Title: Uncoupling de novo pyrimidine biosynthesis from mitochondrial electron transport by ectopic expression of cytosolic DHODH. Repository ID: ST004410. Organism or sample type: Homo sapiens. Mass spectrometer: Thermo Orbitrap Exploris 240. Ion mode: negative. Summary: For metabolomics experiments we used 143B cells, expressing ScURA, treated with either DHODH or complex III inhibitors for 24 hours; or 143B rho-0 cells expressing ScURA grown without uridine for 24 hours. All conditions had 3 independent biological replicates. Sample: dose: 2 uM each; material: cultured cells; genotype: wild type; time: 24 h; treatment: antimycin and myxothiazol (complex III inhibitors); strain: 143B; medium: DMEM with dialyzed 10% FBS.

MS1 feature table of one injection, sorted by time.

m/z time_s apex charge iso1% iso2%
790.072 870 1.7e6 - - -
873.711 870 1.6e6 - - -
817.733 870 1.4e6 - - -
76.198 870 1.3e6 - - -
82.085 870 9.8e5 - - -
750.263 870 8.3e5 - - -
507.333 870 8.3e5 - - -
402.371 870 8.3e5 - - -
778.750 870 7.2e5 - - -
83.724 870 6.9e5 - - -
810.738 870 5.5e5 - - -
561.318 870 5.3e5 - - -
626.127 870 5.3e5 - - -
72.755 870 4.4e5 - - -
93.859 870 3.6e5 - - -
866.716 871 2.0e6 - - -
711.433 871 1.6e6 - - -
661.449 871 1.6e6 - - -
838.390 871 1.6e6 - - -
704.106 871 1.6e6 - - -
833.743 871 1.6e6 - - -
303.909 871 1.5e6 - - -
689.451 871 1.3e6 - - -
547.326 871 1.1e6 - - -
708.271 871 1.0e6 - - -
85.750 871 8.0e5 - - -
720.264 871 7.5e5 - - -
614.300 871 6.9e5 - - -
844.076 871 6.4e5 - - -
179.987 871 6.0e5 - - -
678.770 871 5.8e5 - - -
139.994 871 5.2e5 - - -
853.053 871 5.1e5 - - -
684.107 872 2.1e6 - - -
878.209 872 1.7e6 - - -
313.917 872 1.6e6 - - -
417.894 872 1.6e6 - - -
62.202 872 1.6e6 - - -
70.311 872 1.3e6 - - -
145.983 872 1.3e6 - - -
825.393 872 1.2e6 - - -
64.424 872 1.2e6 - - -
705.770 872 1.0e6 - - -
712.101 872 7.3e5 - - -
102.990 872 5.8e5 - - -
87.972 872 5.4e5 - - -
822.752 873 1.8e6 - - -
732.760 873 1.8e6 - - -
527.330 873 1.7e6 - - -
73.976 873 1.6e6 - - -
727.778 873 1.6e6 - - -
774.749 873 1.5e6 - - -
676.111 873 1.4e6 - - -
663.805 873 1.2e6 - - -
323.905 873 1.2e6 - - -
800.770 873 8.9e5 - - -
188.937 873 7.8e5 - - -
648.452 873 7.4e5 3 102 -
740.260 873 5.3e5 - - -
91.971 873 4.5e5 - - -
655.289 874 2.1e6 - - -
864.717 874 2.1e6 - - -
739.427 874 2.0e6 3 162 -
621.814 874 1.8e6 - - -
760.094 874 1.7e6 - - -
91.637 874 1.6e6 - - -
674.796 874 1.5e6 - - -
420.863 874 1.5e6 - - -
788.088 874 1.4e6 - - -
811.735 874 1.1e6 - - -
548.828 874 9.6e5 - - -
898.205 874 9.2e5 - - -
747.089 874 8.9e5 - - -
602.306 874 8.4e5 - - -
483.866 874 8.1e5 - - -
440.885 874 6.3e5 - - -
186.972 874 5.5e5 - - -
208.954 874 5.5e5 - - -
153.200 874 3.8e5 - - -
855.725 875 1.7e6 - - -
754.750 875 1.6e6 - - -
245.958 875 1.3e6 - - -
758.777 875 1.1e6 - - -
521.822 875 8.4e5 - - -
161.976 875 8.3e5 - - -
586.817 875 7.4e5 - - -
367.896 875 6.6e5 - - -
836.750 875 6.4e5 - - -
682.123 875 5.8e5 - - -
387.878 876 1.8e6 - - -
60.759 876 1.6e6 - - -
795.415 876 1.4e6 - - -
228.939 876 1.1e6 - - -
100.218 876 9.3e5 - - -
845.392 876 8.7e5 - - -
73.726 876 3.3e5 - - -
164.964 877 1.3e6 - - -
830.049 877 1.3e6 - - -
228.926 877 1.1e6 - - -
878.707 877 1.1e6 - - -
738.113 877 7.7e5 - - -
760.429 877 5.4e5 - - -
190.944 877 5.2e5 - - -
82.975 877 4.8e5 - - -
759.406 878 1.6e6 - - -
843.381 878 1.6e6 - - -
737.415 878 1.2e6 - - -
885.694 878 1.1e6 - - -
697.105 878 1.1e6 - - -
499.827 878 9.9e5 - - -
185.971 878 8.2e5 - - -
82.975 878 4.4e5 - - -
662.774 879 2.0e6 - - -
808.058 879 1.2e6 - - -
163.963 879 1.1e6 - - -
780.230 879 8.7e5 2 78 -
702.095 879 8.6e5 - - -
865.371 879 8.2e5 - - -
162.965 879 7.1e5 - - -
724.753 879 4.8e5 - - -
324.885 879 4.4e5 - - -
228.921 879 3.9e5 - - -
799.725 880 2.0e6 1 55 -
409.356 880 1.9e6 - - -
688.764 880 1.4e6 - - -
715.756 880 1.4e6 - - -
794.728 880 1.2e6 - - -
668.763 880 1.2e6 - - -
609.792 880 1.1e6 - - -
534.815 880 9.4e5 - - -
641.281 880 9.2e5 2 93 -
704.766 880 7.7e5 - - -
568.303 880 7.4e5 2 102 -
747.246 880 6.9e5 - - -
757.748 880 6.7e5 - - -
554.811 880 6.6e5 - - -
729.409 880 6.2e5 - - -
764.736 880 5.8e5 - - -
860.695 880 4.0e5 - - -
595.784 880 2.1e6 1 21 -
302.891 880 1.5e6 - - -
768.738 880 1.1e6 - - -
674.267 880 9.9e5 - - -
621.285 880 9.6e5 2 109 -
514.819 880 9.3e5 - - -
807.711 880 8.5e5 - - -
226.864 880 8.4e5 - - -
376.370 880 8.4e5 - - -
712.752 880 6.5e5 - - -
708.755 880 6.5e5 - - -
727.249 880 6.4e5 - - -
682.254 880 5.6e5 2 124 -
774.726 880 4.4e5 - - -
606.789 880 4.1e5 - - -
456.844 880 3.8e5 - - -
500.824 881 1.8e6 - - -
469.823 881 1.6e6 - - -
787.717 881 1.5e6 - - -
754.730 881 1.5e6 - - -
356.374 881 1.0e6 - - -
670.761 881 9.7e5 - - -
496.826 881 8.3e5 - - -
762.717 881 7.7e5 - - -
617.779 881 6.9e5 - - -
678.748 881 6.7e5 - - -
629.272 881 5.6e5 - - -
69.864 881 4.2e5 - - -
218.920 881 3.5e5 - - -
731.731 881 3.5e5 - - -
856.673 882 1.9e6 - - -
689.740 882 1.5e6 1 31 -
583.775 882 1.5e6 - - -
603.771 882 1.4e6 - - -
795.704 882 1.4e6 - - -
656.754 882 1.3e6 - - -
709.735 882 1.2e6 - - -
742.722 882 1.1e6 - - -
542.802 882 6.7e5 - - -
770.704 882 4.6e5 - - -
401.850 882 3.2e5 - - -
750.708 883 2.2e6 - - -
328.888 883 1.9e6 - - -
636.757 883 1.7e6 1 44 -
477.810 883 1.3e6 1 30 -
872.647 883 1.1e6 - - -
664.740 883 9.7e5 - - -
717.722 883 8.0e5 - - -
684.736 883 7.6e5 - - -
697.726 883 7.0e5 - - -
705.713 883 6.1e5 1 53 -
686.736 883 5.7e5 - - -
619.745 883 5.2e5 - - -
646.743 883 5.0e5 - - -
725.709 883 4.9e5 - - -
442.823 883 3.9e5 - - -
286.896 883 3.4e5 - - -
552.787 883 2.5e5 - - -
391.842 884 1.2e6 - - -
540.777 884 1.0e6 - - -
611.758 884 8.9e5 1 48 -
591.762 884 6.4e5 - - -
364.361 884 6.2e5 - - -
580.770 884 6.1e5 - - -
599.749 884 4.7e5 - - -
622.762 884 4.6e5 - - -
672.727 884 3.6e5 - - -
558.776 884 2.9e5 - - -
218.926 884 2.8e5 - - -
550.789 884 2.5e5 - - -
660.718 885 2.0e6 1 16 25
766.682 885 1.7e6 - - -
516.798 885 1.5e6 - - -
180.932 885 1.5e6 - - -
485.797 885 1.2e6 1 27 -
222.924 885 9.9e5 - - -
652.731 885 8.3e5 - - -
288.896 885 7.9e5 - - -
300.872 885 6.0e5 - - -
888.621 885 5.4e5 - - -
596.745 885 4.9e5 - - -
425.330 885 4.6e5 - - -
358.856 885 4.2e5 - - -
380.850 885 3.9e5 - - -
641.740 885 3.6e5 - - -
417.824 885 1.8e5 - - -
594.746 886 2.1e6 - - -
399.829 886 7.8e5 - - -
638.736 886 6.4e5 - - -
700.710 886 5.1e5 - - -
534.770 886 4.4e5 - - -
680.714 886 4.0e5 - - -
396.825 886 3.9e5 - - -
221.891 886 3.9e5 - - -
678.690 886 3.8e5 - - -
635.719 886 3.8e5 - - -
716.684 886 3.7e5 - - -
600.749 886 3.6e5 - - -
161.957 886 3.5e5 - - -
702.709 886 3.3e5 - - -
654.710 886 3.2e5 - - -
202.940 886 3.2e5 - - -
733.696 886 3.1e5 - - -
340.858 886 2.9e5 - - -
472.833 886 2.3e5 - - -
616.754 886 1.8e5 - - -
194.908 887 1.8e6 - - -
532.772 887 1.4e6 - - -
440.802 887 1.1e6 1 43 -
344.861 887 9.6e5 - - -
548.746 887 9.6e5 - - -
676.692 887 9.2e5 - - -
493.784 887 8.7e5 - - -
379.833 887 8.5e5 - - -
610.720 887 8.4e5 - - -
782.656 887 8.1e5 - - -
607.736 887 5.6e5 - - -
400.789 887 5.2e5 - - -
162.948 887 4.3e5 - - -
196.906 887 3.7e5 - - -
627.732 887 3.6e5 - - -
729.673 887 3.0e5 - - -
404.825 887 2.9e5 - - -
158.950 887 2.9e5 - - -
252.905 887 2.8e5 - - -
550.743 887 2.6e5 - - -
632.728 887 2.5e5 - - -
670.684 887 2.4e5 - - -
649.728 887 2.4e5 - - -
502.789 887 2.2e5 - - -
298.905 887 2.1e5 - - -
570.728 888 1.7e6 - - -
154.915 888 1.3e6 - - -
278.852 888 1.1e6 - - -
304.869 888 7.7e5 - - -
184.929 888 6.1e5 - - -
426.807 888 5.8e5 - - -
506.754 888 5.5e5 - - -
410.833 888 4.9e5 - - -
798.630 888 4.6e5 - - -
388.851 888 3.7e5 - - -
668.705 888 3.2e5 - - -
501.771 888 3.1e5 - - -
360.797 888 3.0e5 - - -
336.817 888 2.6e5 - - -
457.775 888 2.6e5 - - -
180.938 888 2.6e5 - - -
721.687 888 2.5e5 - - -
800.629 888 2.4e5 - - -
462.796 888 1.9e5 - - -
430.993 888 1.7e5 - - -
358.869 888 1.5e5 - - -
74.025 888 1.4e5 - - -
504.756 889 1.5e6 - - -
358.799 889 1.2e6 - - -
384.815 889 1.1e6 - - -
586.702 889 7.0e5 - - -
466.761 889 6.7e5 - - -
238.859 889 6.7e5 - - -
97.984 889 6.0e5 - - -
292.828 889 5.8e5 - - -
692.666 889 5.4e5 - - -
414.765 889 3.8e5 - - -
626.694 889 3.8e5 - - -
623.710 889 3.3e5 - - -
407.816 889 2.8e5 - - -
238.898 889 2.7e5 - - -
708.639 889 2.4e5 - - -
612.718 889 2.4e5 - - -
776.648 889 2.2e5 - - -
602.675 889 2.0e5 - - -
412.798 889 1.8e5 - - -
398.791 890 1.8e6 - - -
198.905 890 1.5e6 - - -
320.843 890 7.2e5 - - -
480.737 890 6.0e5 - - -
572.726 890 5.1e5 - - -
520.730 890 4.5e5 - - -
456.776 890 4.1e5 - - -
74.968 890 4.0e5 - - -
564.720 890 3.8e5 - - -
172.926 890 3.2e5 - - -
442.781 890 3.1e5 - - -
588.700 890 3.0e5 - - -
380.832 890 2.9e5 - - -
636.719 890 2.3e5 - - -
478.770 890 2.1e5 - - -
84.009 890 2.0e5 - - -
216.916 891 3.4e5 - - -
624.709 891 2.2e5 - - -
262.884 891 1.9e5 - - -
119.002 891 1.6e5 - - -
102.990 891 1.6e5 - - -
562.798 892 1.8e6 - - -
355.872 892 1.7e6 - - -
628.770 892 1.4e6 - - -
408.854 892 1.3e6 - - -
383.855 892 1.3e6 - - -
485.798 892 7.4e5 - - -
591.762 892 6.5e5 - - -
78.959 892 4.6e5 - - -
494.784 892 2.4e5 - - -
718.682 892 1.4e5 - - -
274.887 893 6.9e5 - - -
420.799 893 2.4e5 - - -
237.134 893 1.9e5 - - -
356.832 893 1.9e5 - - -
584.735 893 1.8e5 - - -
285.271 893 1.3e5 - - -
196.939 893 2.0e6 - - -
234.894 893 4.2e5 - - -
253.217 893 2.1e5 - - -
250.868 893 2.0e5 - - -
673.726 893 1.3e5 - - -
212.913 894 8.8e5 - - -
141.974 894 2.2e5 - - -
290.861 895 2.8e5 - - -
157.087 896 1.5e5 - - -
196.939 897 2.1e6 - - -
123.971 897 9.1e4 - - -
78.959 898 3.8e5 - - -
101.989 898 1.9e5 - - -
694.723 898 1.4e5 - - -
165.041 899 1.4e5 - - -
713.700 900 1.6e5 - - -
297.243 900 1.6e5 - - -
244.902 900 1.4e5 - - -
206.950 901 1.3e6 - - -
652.731 901 2.6e5 - - -
244.910 901 1.3e5 - - -
689.739 902 2.8e5 - - -
653.730 902 1.8e5 - - -
758.695 902 1.7e5 - - -
725.709 902 1.7e5 - - -
644.744 903 5.7e5 - - -
611.758 903 3.3e5 - - -
856.673 903 2.7e5 - - -
717.722 903 2.5e5 - - -
742.721 903 1.9e5 - - -
770.704 903 1.8e5 - - -
281.161 903 1.4e5 - - -
90.971 903 1.3e5 - - -
196.939 904 2.2e6 - - -
636.757 904 3.1e5 - - -
664.740 904 2.6e5 - - -
477.810 904 2.2e5 - - -
872.647 904 2.0e5 - - -
503.792 904 1.9e5 - - -
617.743 904 1.6e5 - - -
511.779 904 1.2e5 - - -
312.881 904 1.0e5 - - -
648.767 905 3.7e5 - - -
709.735 905 2.8e5 - - -
469.824 905 2.6e5 - - -
60.981 905 2.1e5 - - -
166.994 905 1.4e5 - - -
656.753 906 2.6e5 - - -
697.726 906 2.4e5 - - -
803.691 906 1.8e5 - - -
100.040 906 1.3e5 - - -
375.868 907 6.2e5 - - -
